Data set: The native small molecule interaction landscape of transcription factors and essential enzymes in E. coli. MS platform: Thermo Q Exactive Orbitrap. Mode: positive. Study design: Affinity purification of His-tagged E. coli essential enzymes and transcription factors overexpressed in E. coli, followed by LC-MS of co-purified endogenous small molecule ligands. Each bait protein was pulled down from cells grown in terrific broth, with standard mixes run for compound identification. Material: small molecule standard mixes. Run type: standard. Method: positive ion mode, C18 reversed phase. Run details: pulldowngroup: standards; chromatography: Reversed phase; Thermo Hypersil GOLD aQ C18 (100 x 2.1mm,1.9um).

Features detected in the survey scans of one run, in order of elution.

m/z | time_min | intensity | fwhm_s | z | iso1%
510.076 | 3.08 | 1.4e5 | 5 | 1 | 31
366.106 | 3.08 | 6.3e4 | 6 | - | -
461.197 | 3.08 | 6.3e4 | 6 | - | -
231.102 | 3.08 | 5.1e4 | 8 | - | -
379.083 | 3.10 | 1.0e5 | 6 | - | -
258.125 | 3.10 | 1.0e5 | 7 | - | -
273.167 | 3.10 | 4.4e4 | 7 | - | -
311.167 | 3.10 | 3.6e4 | 59 | - | -
260.123 | 3.10 | 3.4e4 | 4 | - | -
222.000 | 3.10 | 2.4e4 | 8 | - | -
355.121 | 3.10 | 2.4e4 | 4 | - | -
206.988 | 3.10 | 1.9e4 | 10 | - | -
248.915 | 3.10 | 1.8e4 | 9 | - | -
336.123 | 3.11 | 2.9e5 | 6 | 1 | 24
325.171 | 3.11 | 1.4e5 | 4 | - | -
427.051 | 3.11 | 8.8e4 | 9 | - | -
328.871 | 3.11 | 8.0e4 | 94 | - | -
523.126 | 3.11 | 4.7e4 | 4 | - | -
375.185 | 3.11 | 3.9e4 | 27 | - | -
181.086 | 3.11 | 3.6e4 | 17 | - | -
298.179 | 3.11 | 3.4e4 | 4 | - | -
226.159 | 3.11 | 3.2e4 | 28 | - | -
390.157 | 3.11 | 3.0e4 | 5 | - | -
521.109 | 3.11 | 2.9e4 | 4 | - | -
309.944 | 3.11 | 2.6e4 | 24 | - | -
269.211 | 3.11 | 1.9e4 | 6 | - | -
225.112 | 3.11 | 1.9e4 | 7 | - | -
363.053 | 3.11 | 1.9e4 | 5 | - | -
241.705 | 3.13 | 3.0e5 | 28 | 2 | 16
474.072 | 3.13 | 2.6e5 | 5 | 1 | 24
537.141 | 3.13 | 1.7e5 | 6 | 1 | 27
409.203 | 3.13 | 8.7e4 | 8 | - | -
272.141 | 3.13 | 7.6e4 | 24 | - | -
280.169 | 3.13 | 4.9e4 | 4 | - | -
453.859 | 3.13 | 4.9e4 | 158 | - | -
251.091 | 3.13 | 4.8e4 | 7 | - | -
609.181 | 3.13 | 4.7e4 | 4 | - | -
263.057 | 3.13 | 4.4e4 | 9 | - | -
269.248 | 3.13 | 3.8e4 | 63 | - | -
464.373 | 3.13 | 3.7e4 | 10 | - | -
185.116 | 3.13 | 3.1e4 | 11 | - | -
324.892 | 3.13 | 3.0e4 | 60 | - | -
179.000 | 3.13 | 2.9e4 | 14 | - | -
281.248 | 3.13 | 2.8e4 | 48 | - | -
304.942 | 3.13 | 2.6e4 | 41 | - | -
211.133 | 3.13 | 2.3e4 | 41 | - | -
181.987 | 3.13 | 1.9e4 | 6 | - | -
427.213 | 3.15 | 1.2e5 | 8 | - | -
410.998 | 3.15 | 8.8e4 | 11 | 1 | 32
481.399 | 3.15 | 8.1e4 | 12 | 1 | 34
411.434 | 3.15 | 7.8e4 | 9 | - | -
351.016 | 3.15 | 6.4e4 | 4 | - | -
484.076 | 3.15 | 4.9e4 | 6 | - | -
233.108 | 3.15 | 4.7e4 | 10 | - | -
350.353 | 3.15 | 3.4e4 | 11 | - | -
287.057 | 3.15 | 3.3e4 | 16 | - | -
202.964 | 3.15 | 2.4e4 | 9 | - | -
236.947 | 3.15 | 2.3e4 | 6 | - | -
425.199 | 3.16 | 5.3e4 | 8 | - | -
443.209 | 3.16 | 4.6e4 | 5 | - | -
445.062 | 3.16 | 3.6e4 | 8 | - | -
323.155 | 3.16 | 3.6e4 | 4 | - | -
337.182 | 3.16 | 2.9e4 | 22 | - | -
269.047 | 3.16 | 2.8e4 | 7 | - | -
361.092 | 3.16 | 2.8e4 | 18 | - | -
181.049 | 3.16 | 2.5e4 | 8 | - | -
406.969 | 3.16 | 2.1e4 | 11 | - | -
266.980 | 3.18 | 7.1e4 | 15 | - | -
411.444 | 3.18 | 6.6e4 | 10 | - | -
410.210 | 3.18 | 6.5e4 | 9 | - | -
337.094 | 3.18 | 6.2e4 | 8 | - | -
288.867 | 3.18 | 5.6e4 | 100 | - | -
315.143 | 3.18 | 5.4e4 | 11 | - | -
358.862 | 3.18 | 3.8e4 | 83 | - | -
660.308 | 3.18 | 3.8e4 | 9 | - | -
181.122 | 3.18 | 3.0e4 | 31 | - | -
253.143 | 3.18 | 2.9e4 | 10 | - | -
339.198 | 3.18 | 2.8e4 | 21 | - | -
262.916 | 3.18 | 2.6e4 | 63 | - | -
298.150 | 3.18 | 2.4e4 | 8 | - | -
345.155 | 3.18 | 2.3e4 | 12 | - | -
199.169 | 3.18 | 2.2e4 | 48 | - | -
344.227 | 3.20 | 3.2e4 | 11 | - | -
252.849 | 3.20 | 2.9e4 | 7 | - | -
447.092 | 3.20 | 2.1e4 | 11 | - | -
257.081 | 3.21 | 1.9e5 | 5 | - | -
339.150 | 3.21 | 1.3e5 | 5 | - | -
394.610 | 3.21 | 1.2e5 | 5 | 2 | 48
165.051 | 3.21 | 7.6e4 | 28 | - | -
408.322 | 3.21 | 5.8e4 | 60 | - | -
197.077 | 3.21 | 5.6e4 | 68 | - | -
413.266 | 3.21 | 3.4e4 | 5 | - | -
310.860 | 3.21 | 3.3e4 | 15 | - | -
274.138 | 3.21 | 2.9e4 | 10 | - | -
502.616 | 3.21 | 2.8e4 | 7 | - | -
254.964 | 3.21 | 2.2e4 | 12 | - | -
165.054 | 3.21 | 2.0e4 | 7 | - | -
386.824 | 3.23 | 1.0e5 | 13 | - | -
164.967 | 3.23 | 8.7e4 | 46 | - | -
243.031 | 3.23 | 8.1e4 | 4 | - | -
